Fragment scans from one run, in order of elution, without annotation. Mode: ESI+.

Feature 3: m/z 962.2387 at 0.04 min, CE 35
346.7131 100
420.1755 44

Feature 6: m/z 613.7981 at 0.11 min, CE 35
317.8369 100

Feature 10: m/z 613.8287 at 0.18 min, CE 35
340.3378 100
510.5944 87

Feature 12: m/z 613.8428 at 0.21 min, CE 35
600.1857 100

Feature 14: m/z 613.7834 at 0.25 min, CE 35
282.3740 100

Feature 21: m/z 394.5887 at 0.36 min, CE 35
100.2709 100

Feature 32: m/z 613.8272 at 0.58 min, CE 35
564.5215 100

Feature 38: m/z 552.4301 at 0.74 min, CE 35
459.7778 100

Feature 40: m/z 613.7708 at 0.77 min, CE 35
512.1902 100

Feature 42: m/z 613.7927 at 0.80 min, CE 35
269.0632 100

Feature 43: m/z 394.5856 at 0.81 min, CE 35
213.5976 100

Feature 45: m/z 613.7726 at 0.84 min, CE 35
547.9578 100

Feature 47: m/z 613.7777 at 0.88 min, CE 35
276.9990 84
447.8165 100

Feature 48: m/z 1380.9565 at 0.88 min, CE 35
1130.7203 100

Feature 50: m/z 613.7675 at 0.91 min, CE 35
335.2270 100
604.4053 67

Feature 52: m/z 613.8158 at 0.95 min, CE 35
444.8377 100

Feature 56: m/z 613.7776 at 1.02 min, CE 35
398.2659 100

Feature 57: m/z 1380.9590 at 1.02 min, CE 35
690.3070 88
708.6078 100
1100.5898 80

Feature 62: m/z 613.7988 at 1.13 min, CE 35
314.6076 100

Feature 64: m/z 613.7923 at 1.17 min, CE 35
589.7354 100

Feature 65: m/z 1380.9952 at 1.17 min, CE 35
677.0363 47
855.4323 100
925.8838 10

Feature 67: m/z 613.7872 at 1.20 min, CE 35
395.2642 100

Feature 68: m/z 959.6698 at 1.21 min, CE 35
863.3879 100

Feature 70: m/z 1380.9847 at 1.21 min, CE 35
947.7068 100
999.3344 25

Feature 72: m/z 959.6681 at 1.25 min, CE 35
311.4677 100
352.8180 19
939.5464 17

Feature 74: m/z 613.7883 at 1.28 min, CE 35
276.5365 100

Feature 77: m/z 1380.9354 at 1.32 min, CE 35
377.9057 9
479.9333 11
953.0862 21
1186.6772 100

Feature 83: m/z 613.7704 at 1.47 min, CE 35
453.9871 100

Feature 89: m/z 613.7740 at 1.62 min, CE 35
266.5457 100

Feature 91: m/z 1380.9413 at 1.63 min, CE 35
407.5981 91
742.5280 57
1203.8699 100
1369.2258 57

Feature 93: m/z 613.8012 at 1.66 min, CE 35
522.3479 100

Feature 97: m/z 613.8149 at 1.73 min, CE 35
364.7222 100

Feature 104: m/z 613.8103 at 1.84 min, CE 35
503.2078 100

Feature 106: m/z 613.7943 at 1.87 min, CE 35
170.2919 78
485.3693 100

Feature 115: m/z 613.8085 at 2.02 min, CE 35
292.9033 100

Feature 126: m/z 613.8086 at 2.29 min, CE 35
538.4510 100

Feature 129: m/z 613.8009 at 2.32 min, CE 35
567.2532 100

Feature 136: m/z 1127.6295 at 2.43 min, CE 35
500.8402 51
618.9707 100

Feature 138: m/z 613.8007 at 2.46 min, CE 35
539.5431 100

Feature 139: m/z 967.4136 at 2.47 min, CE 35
620.6924 100

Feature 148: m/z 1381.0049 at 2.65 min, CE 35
540.1396 100

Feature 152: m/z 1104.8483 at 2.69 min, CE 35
783.1661 100

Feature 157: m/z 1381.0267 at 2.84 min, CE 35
1148.3956 100

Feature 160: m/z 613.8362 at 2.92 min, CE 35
577.3718 100

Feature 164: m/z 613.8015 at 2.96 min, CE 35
258.0332 89
465.8492 44
469.6351 100

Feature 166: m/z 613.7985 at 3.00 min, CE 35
237.5323 100

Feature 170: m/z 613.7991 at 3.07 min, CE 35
214.9213 100

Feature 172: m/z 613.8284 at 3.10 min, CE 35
210.3021 23
602.2809 100

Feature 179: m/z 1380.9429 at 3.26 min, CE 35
713.5151 100

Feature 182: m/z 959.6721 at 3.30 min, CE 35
596.7543 100

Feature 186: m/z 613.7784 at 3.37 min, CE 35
533.3847 100

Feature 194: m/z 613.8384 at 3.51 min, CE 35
181.1136 86
193.7511 100

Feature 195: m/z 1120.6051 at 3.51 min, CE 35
1026.0454 100

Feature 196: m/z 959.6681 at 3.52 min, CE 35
481.3882 100

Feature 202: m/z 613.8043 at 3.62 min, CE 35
494.5930 100

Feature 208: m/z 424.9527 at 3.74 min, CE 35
164.3683 100

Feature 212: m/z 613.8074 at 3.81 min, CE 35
522.7382 100

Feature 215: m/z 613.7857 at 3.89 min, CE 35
193.9639 100

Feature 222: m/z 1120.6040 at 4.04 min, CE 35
343.6004 100
774.5327 97
848.6089 79

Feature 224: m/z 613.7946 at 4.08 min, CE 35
170.0486 100

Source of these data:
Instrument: LTQ-FT (Thermo Fisher Scientific)
Sample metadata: blank injection
Dataset: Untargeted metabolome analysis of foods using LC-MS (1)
